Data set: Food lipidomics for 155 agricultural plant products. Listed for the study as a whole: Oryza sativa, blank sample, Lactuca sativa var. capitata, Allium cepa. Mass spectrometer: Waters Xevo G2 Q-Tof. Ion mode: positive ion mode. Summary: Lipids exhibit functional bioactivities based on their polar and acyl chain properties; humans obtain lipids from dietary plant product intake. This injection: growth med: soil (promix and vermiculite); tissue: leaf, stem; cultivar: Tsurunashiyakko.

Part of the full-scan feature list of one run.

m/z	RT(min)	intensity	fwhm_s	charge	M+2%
279.160	10.49	6.3e2	2	-	-
689.481	10.49	3.7e2	5	-	-
688.508	10.49	4.4e2	2	-	-
926.834	10.49	4.4e2	4	-	-
913.861	10.49	9.8e2	3	-	-
977.906	10.49	3.1e2	4	-	-
956.913	10.50	5.9e2	4	-	-
976.880	10.50	4.4e2	3	-	-
171.150	10.50	3.9e2	13	-	-
1070.794	10.50	3.8e2	2	-	-
1005.735	10.50	3.5e2	4	-	-
1033.847	10.50	3.1e2	3	-	-
886.878	10.50	3.5e2	3	-	-
171.128	10.50	3.1e2	3	-	-
952.875	10.51	1.1e3	8	-	-
1021.913	10.51	4.7e2	4	-	-
956.893	10.51	3.7e2	7	-	-
758.577	10.51	3.6e2	8	-	-
710.489	10.51	3.4e2	4	-	-
1019.928	10.52	1.6e3	6	1	-
893.535	10.52	7.5e2	6	-	-
981.891	10.52	6.9e2	6	-	-
1070.762	10.53	8.0e2	4	-	-
1249.119	10.53	5.2e2	4	-	-
872.563	10.53	4.9e2	3	-	-
1067.772	10.54	9.3e2	5	1	96
149.027	10.54	6.0e2	5	-	-
712.489	10.54	5.1e2	5	-	-
851.846	10.54	4.1e2	2	-	-
207.163	10.54	3.4e2	7	-	-
711.461	10.55	3.3e2	5	-	-
988.851	10.55	3.2e2	3	-	-
718.738	10.56	6.1e2	5	1	-
188.958	10.56	5.2e2	2	-	-
139.126	10.56	3.7e2	4	-	-
872.578	10.56	3.4e2	4	-	-
756.552	10.56	5.5e2	11	-	-
1068.787	10.56	4.0e2	4	-	-
573.493	10.56	3.8e2	5	-	-
1022.933	10.57	4.2e2	6	-	-
767.712	10.57	3.9e2	4	-	-
1023.960	10.57	3.3e2	4	-	-
710.463	10.57	3.2e2	3	-	-
971.840	10.58	1.1e3	4	-	-
970.924	10.58	6.2e2	7	-	-
915.876	10.58	4.5e2	5	-	-
536.446	10.58	3.6e2	5	-	-
994.934	10.59	4.7e2	4	-	-
149.934	10.59	3.9e2	4	-	-
953.892	10.60	7.6e2	7	-	-
1059.771	10.60	7.3e2	8	1	-
971.879	10.60	6.7e2	4	-	-
766.715	10.60	5.7e2	6	-	-
1271.102	10.60	4.5e2	7	-	-
199.170	10.60	4.4e2	3	-	-
983.923	10.60	3.0e2	5	-	-
749.694	10.61	1.0e3	5	-	-
987.831	10.61	5.7e2	4	-	-
973.866	10.62	6.0e2	4	-	-
917.841	10.62	5.4e2	6	-	-
1271.137	10.62	4.0e2	4	-	-
410.386	10.62	4.0e2	6	-	-
1082.969	10.62	3.7e2	4	-	-
1037.926	10.62	3.5e2	3	-	-
970.886	10.63	6.9e2	4	-	-
972.877	10.63	6.3e2	6	-	-
767.723	10.63	5.0e2	3	-	-
696.470	10.63	4.6e2	4	-	-
129.105	10.64	4.2e2	3	-	-
988.828	10.64	3.4e2	13	-	-
688.497	10.65	6.9e2	7	-	-
994.919	10.65	4.7e2	4	-	-
937.886	10.65	3.0e2	4	-	-
733.591	10.66	3.8e2	4	-	-
209.080	10.66	3.4e2	2	-	-
738.706	10.66	3.1e2	3	-	-
409.382	10.67	1.3e3	13	-	-
690.518	10.67	4.5e2	3	-	-
689.491	10.68	6.7e2	13	-	-
167.038	10.68	5.5e2	2	-	-
992.918	10.69	5.5e2	3	1	-
279.161	10.69	4.4e2	8	-	-
710.475	10.69	5.4e2	6	-	-
714.511	10.69	5.1e2	7	-	-
129.103	10.69	5.1e2	3	-	-
938.888	10.69	3.4e2	5	-	-
756.521	10.69	3.0e2	6	-	-
688.473	10.70	7.1e2	5	-	-
894.543	10.70	6.7e2	5	-	-
1275.104	10.70	3.0e2	2	-	-
936.892	10.70	6.2e2	3	-	-
893.525	10.71	6.6e2	3	-	-
770.778	10.71	4.5e2	5	-	-
1244.063	10.71	3.0e2	2	-	-
149.934	10.71	7.7e2	3	-	-
865.852	10.71	5.5e2	5	-	-
926.874	10.71	4.4e2	4	-	-
170.129	10.72	8.7e2	2	-	-
690.495	10.72	6.0e2	2	-	-
1127.053	10.72	1.2e3	1	1	-
871.570	10.73	1.4e3	3	1	-
392.289	10.73	5.0e2	3	-	-
937.893	10.73	3.2e2	1	-	-
695.464	10.73	3.2e2	5	-	-
714.526	10.73	3.0e2	2	-	-
746.758	10.73	4.6e2	2	-	-
914.851	10.73	3.9e2	1	-	-
688.463	10.73	3.7e2	2	-	-
1245.060	10.74	4.8e2	2	-	-
761.624	10.74	4.3e2	2	-	-
1107.037	10.74	4.2e2	3	-	-
167.035	10.74	3.7e2	7	-	-
391.280	10.74	1.5e3	2	-	-
745.738	10.74	5.0e2	4	-	-
1018.907	10.74	3.4e2	3	-	-
770.753	10.74	3.2e2	2	-	-
149.931	10.75	1.0e3	4	-	-
199.167	10.75	3.0e2	4	-	-
733.589	10.75	3.4e2	3	-	-
733.576	10.76	3.1e2	2	-	-
714.509	10.76	6.3e2	3	-	-
392.281	10.76	6.0e2	2	-	-
712.490	10.76	5.7e2	3	-	-
690.513	10.76	5.3e2	5	-	-
888.882	10.76	3.8e2	2	-	-
147.933	10.76	1.1e3	9	-	-
149.935	10.76	1.0e3	1	-	-
688.490	10.77	9.8e2	5	-	-
962.917	10.77	4.7e2	1	-	-
968.924	10.77	3.2e2	5	-	-
1273.122	10.77	6.5e2	6	1	-
895.519	10.77	4.6e2	2	-	-
1018.923	10.77	4.3e2	1	-	-
190.960	10.78	9.1e2	9	-	-
863.856	10.78	5.8e2	1	-	-
536.438	10.78	5.1e2	3	-	-
1234.076	10.78	3.1e2	2	-	-
889.879	10.79	3.0e2	2	-	-
188.956	10.79	8.4e2	4	-	-
756.544	10.79	4.2e2	3	-	-
1019.940	10.79	3.7e2	4	-	-
279.155	10.79	7.9e2	3	-	-
712.500	10.79	3.5e2	1	-	-
1006.893	10.79	3.4e2	3	-	-
978.892	10.79	3.2e2	4	-	-
688.484	10.80	1.1e3	6	-	-
893.542	10.80	6.2e2	5	-	-
695.449	10.81	4.7e2	3	-	-
836.837	10.81	4.2e2	6	-	-
671.454	10.81	3.3e2	4	-	-
207.163	10.82	3.7e2	3	-	-
1161.032	10.83	8.2e2	7	-	-
917.857	10.83	5.1e2	3	-	-
1006.941	10.83	4.3e2	5	-	-
410.383	10.83	3.9e2	3	-	-
169.134	10.83	3.4e2	3	-	-
536.430	10.84	5.4e2	3	-	-
1007.933	10.84	5.4e2	7	1	-
712.492	10.84	4.8e2	10	-	-
1049.890	10.85	9.9e2	7	-	-
871.565	10.85	8.7e2	5	-	-
1058.973	10.85	6.7e2	8	-	-
917.895	10.85	6.6e2	5	-	-
767.725	10.85	4.8e2	6	-	-
1137.832	10.86	9.9e2	5	-	-
1072.938	10.86	3.0e2	8	-	-
1101.977	10.87	4.2e2	5	-	-
950.915	10.87	3.8e2	4	-	-
130.055	10.87	3.5e2	2	-	-
749.694	10.88	1.1e3	7	1	19
1045.797	10.88	7.9e2	5	-	-
766.711	10.88	7.1e2	7	-	-
1059.969	10.88	6.9e2	7	-	-
1162.023	10.88	6.6e2	5	-	-
957.883	10.88	4.8e2	8	-	-
997.965	10.88	3.6e2	3	-	-
714.518	10.88	3.3e2	7	-	-
1045.756	10.89	1.1e3	8	1	-
1050.906	10.89	1.1e3	7	1	-
1072.986	10.89	5.9e2	7	1	-
392.293	10.89	4.0e2	5	-	-
338.344	10.89	3.3e2	11	-	-
1043.791	10.89	3.1e2	5	-	-
926.894	10.90	9.7e2	7	-	-
927.889	10.90	9.4e2	5	-	-
698.654	10.90	5.0e2	7	-	-
1102.011	10.90	3.1e2	8	-	-
995.916	10.92	1.3e3	6	-	-
926.879	10.92	7.4e2	7	-	-
997.930	10.92	6.3e2	7	-	-
945.909	10.92	5.4e2	6	-	-
1115.990	10.92	4.9e2	5	-	-
710.495	10.92	4.4e2	4	-	-
689.489	10.92	3.9e2	9	-	-
713.472	10.92	3.7e2	5	-	-
682.637	10.92	3.3e2	3	-	-
1022.959	10.93	7.4e2	5	1	-
1069.790	10.93	4.5e2	3	-	-
893.527	10.93	3.4e2	10	-	-
715.530	10.93	2.9e2	5	-	-
1071.778	10.95	6.2e2	6	-	-
1022.942	10.95	5.8e2	6	-	-
983.907	10.95	3.1e2	9	-	-
1021.918	10.96	5.6e2	5	-	-
1278.159	10.96	3.8e2	5	-	-
139.125	10.96	3.0e2	7	-	-
996.932	10.97	1.0e3	9	-	-
1043.765	10.97	6.7e2	9	-	-
714.508	10.98	3.7e2	4	-	-
1277.165	10.98	3.2e2	3	-	-
1044.786	10.98	4.8e2	2	-	-
129.103	10.99	6.3e2	3	-	-
1069.767	10.99	5.7e2	1	-	-
914.876	10.99	4.4e2	3	-	-
720.755	10.99	5.3e2	3	-	-
691.503	10.99	3.8e2	4	-	-
893.557	10.99	3.1e2	2	-	-
171.152	11.00	4.9e2	1	-	-
139.045	11.00	3.0e2	1	-	-
1046.932	11.00	1.3e3	2	1	-
279.159	11.00	4.5e2	4	-	-
894.518	11.00	3.9e2	2	-	-
956.870	11.00	3.9e2	2	-	-
207.157	11.01	3.5e2	2	-	-
188.958	11.01	1.1e3	5	-	-
149.932	11.02	1.0e3	5	-	-
690.510	11.02	5.8e2	4	-	-
536.439	11.02	5.3e2	2	-	-
190.960	11.02	9.9e2	7	-	-
981.929	11.03	1.0e3	2	-	-
716.518	11.03	4.1e2	3	-	-
693.442	11.03	3.9e2	4	1	-
1006.911	11.03	3.6e2	2	-	-
1299.142	11.04	5.5e2	4	1	-
872.560	11.04	5.5e2	4	-	-
1083.827	11.04	3.7e2	1	-	-
756.556	11.04	4.0e2	3	-	-
710.463	11.04	3.8e2	2	-	-
170.131	11.05	1.4e3	21	-	-
392.284	11.05	4.2e2	3	-	-
720.754	11.05	4.0e2	1	-	-
1046.957	11.05	7.4e2	3	-	-
893.543	11.05	6.9e2	3	-	-
941.913	11.06	4.5e2	1	-	-
167.034	11.06	3.7e2	8	-	-
695.451	11.06	3.6e2	3	-	-
190.956	11.07	1.4e3	4	-	-
714.507	11.07	4.4e2	4	-	-
671.452	11.07	3.5e2	3	-	-
147.929	11.07	6.4e2	1	-	-
710.473	11.07	4.7e2	2	-	-
536.433	11.07	4.6e2	2	-	-
956.904	11.07	4.4e2	4	-	-
914.868	11.07	2.9e2	2	-	-
778.534	11.07	3.4e2	7	-	-
1085.795	11.08	1.2e3	6	-	-
149.935	11.08	6.2e2	5	-	-
409.376	11.08	3.7e2	4	-	-
139.123	11.08	3.6e2	3	-	-
997.926	11.08	1.4e3	3	-	-
871.589	11.08	6.2e2	2	-	-
147.937	11.08	4.8e2	5	-	-
130.055	11.08	3.9e2	3	-	-
980.923	11.09	3.0e2	3	-	-
392.276	11.10	3.5e2	6	-	-
766.709	11.10	3.0e2	5	-	-
171.148	11.11	3.6e2	5	-	-
1000.890	11.12	4.3e2	6	-	-
1083.799	11.13	1.1e3	5	1	-
1084.795	11.13	8.0e2	6	-	-
1037.976	11.13	6.8e2	3	-	-
1000.859	11.13	3.3e2	5	-	-
149.025	11.14	1.2e3	4	-	-
749.698	11.14	6.5e2	4	-	-
1086.805	11.15	7.3e2	8	-	-
392.290	11.15	4.7e2	14	-	-
690.500	11.15	6.3e2	5	-	-
1022.947	11.15	6.1e2	6	-	-
997.963	11.15	6.1e2	3	-	-
999.886	11.15	5.2e2	6	-	-
944.914	11.15	3.4e2	2	-	-
199.174	11.15	3.0e2	6	-	-
893.541	11.16	6.4e2	3	1	-
1061.971	11.16	3.2e2	4	-	-
1047.975	11.16	1.2e3	3	-	-
190.961	11.16	8.1e2	5	-	-
167.037	11.16	3.7e2	5	-	-
1021.944	11.17	1.6e3	8	-	-
688.496	11.17	9.6e2	6	-	-
1085.809	11.17	9.3e2	2	-	-
717.458	11.17	4.8e2	2	-	-
758.565	11.17	3.6e2	8	-	-
1087.806	11.17	3.2e2	3	-	-
872.586	11.17	3.6e2	10	-	-
149.933	11.18	1.0e3	11	-	-
129.106	11.18	6.5e2	1	-	-
1302.152	11.18	7.0e2	2	-	-
689.488	11.18	5.0e2	6	-	-
871.556	11.18	6.6e2	4	-	-
1301.165	11.18	4.7e2	3	-	-
746.780	11.18	3.9e2	5	-	-
871.573	11.19	1.1e3	6	1	-
942.913	11.19	9.2e2	3	-	-
689.499	11.19	5.1e2	5	-	-
988.837	11.19	4.0e2	5	-	-
1025.967	11.19	3.8e2	2	-	-
1111.827	11.19	2.9e2	2	-	-
1023.955	11.19	1.3e3	4	-	-
942.928	11.19	5.7e2	4	-	-
691.514	11.19	4.6e2	1	-	-
1010.943	11.19	3.5e2	3	-	-
1071.796	11.19	3.2e2	3	1	-
1303.138	11.19	3.0e2	3	-	-
671.457	11.19	2.9e2	2	-	-
761.638	11.20	7.2e2	2	-	-
756.562	11.20	7.0e2	4	-	-
1036.966	11.20	5.2e2	2	-	-
171.148	11.20	4.4e2	3	-	-
338.340	11.20	4.3e2	3	-	-
129.101	11.20	4.1e2	4	-	-
687.667	11.20	3.8e2	2	-	-
279.156	11.20	3.1e2	3	-	-
981.934	11.21	4.4e2	3	-	-
1073.809	11.21	4.0e2	3	-	-
761.620	11.22	5.8e2	10	-	-
1074.797	11.22	3.3e2	5	-	-
199.167	11.22	3.0e2	4	-	-
1024.962	11.22	1.1e3	5	-	-
1138.837	11.22	7.6e2	2	-	-
987.883	11.22	4.5e2	3	-	-
712.465	11.22	3.8e2	2	-	-
207.161	11.23	4.8e2	4	-	-
671.468	11.23	3.4e2	4	-	-
1089.988	11.24	1.2e3	7	-	-
1023.933	11.24	9.0e2	2	-	-
573.491	11.24	3.2e2	7	-	-
712.504	11.24	2.9e2	6	-	-
892.888	11.26	1.3e3	4	-	-
1245.046	11.26	5.3e2	3	-	-
1052.941	11.26	3.5e2	8	1	-
894.900	11.26	3.2e2	4	-	-
1135.822	11.27	1.1e3	6	1	-
167.036	11.27	4.6e2	3	-	-
1074.978	11.27	4.3e2	3	-	-
1139.839	11.27	3.7e2	7	-	-
673.468	11.27	2.9e2	5	-	-
712.485	11.28	4.8e2	4	-	-
1052.926	11.28	3.3e2	5	1	-
573.475	11.28	4.2e2	8	-	-
1050.973	11.28	3.5e2	4	-	-
918.897	11.29	6.7e2	7	1	-
130.048	11.29	3.9e2	4	-	-
916.898	11.30	4.9e2	4	-	-
919.893	11.30	4.5e2	5	-	-
892.905	11.30	3.1e2	2	-	-
1244.003	11.30	3.1e2	5	-	-
207.154	11.30	3.0e2	5	-	-
716.519	11.31	5.0e2	3	-	-
1051.902	11.31	5.0e2	7	-	-
713.491	11.31	3.3e2	7	-	-
778.521	11.31	3.0e2	5	-	-
872.566	11.32	5.3e2	3	-	-
1076.976	11.32	4.6e2	2	-	-
895.542	11.32	4.1e2	2	-	-
536.438	11.32	3.6e2	2	-	-
170.128	11.33	9.8e2	4	-	-
1245.061	11.33	9.0e2	3	-	-
695.445	11.33	6.3e2	3	-	-
171.150	11.33	5.3e2	3	-	-
167.041	11.33	4.6e2	3	-	-
1246.096	11.33	3.7e2	2	-	-
798.793	11.33	3.4e2	4	-	-
1087.975	11.33	1.3e3	2	-	-
1049.978	11.33	1.1e3	2	-	-
170.131	11.33	1.0e3	7	-	-
1126.835	11.33	3.7e2	2	-	-
710.468	11.33	3.6e2	3	-	-
1020.956	11.33	3.4e2	3	-	-
693.427	11.33	3.3e2	2	-	-
183.152	11.33	3.0e2	3	-	-
129.102	11.34	4.0e2	7	-	-
671.471	11.34	4.9e2	2	-	-
871.555	11.34	4.5e2	2	-	-
693.454	11.34	4.1e2	10	-	-
1138.857	11.34	4.0e2	1	-	-
392.297	11.34	3.1e2	2	-	-
190.959	11.35	9.5e2	3	-	-
772.781	11.35	8.8e2	3	-	-
1244.063	11.35	7.9e2	3	-	-
712.490	11.35	5.6e2	5	-	-
1037.966	11.35	4.2e2	2	-	-
894.538	11.35	2.9e2	2	-	-
1125.823	11.36	1.2e3	1	-	-
1244.083	11.36	4.0e2	2	-	-
149.929	11.36	1.2e3	1	-	-
409.382	11.36	1.1e3	6	-	-
188.963	11.36	8.8e2	2	-	-
871.588	11.36	6.5e2	2	-	-
714.516	11.36	5.4e2	2	-	-
1123.833	11.36	4.2e2	2	-	-
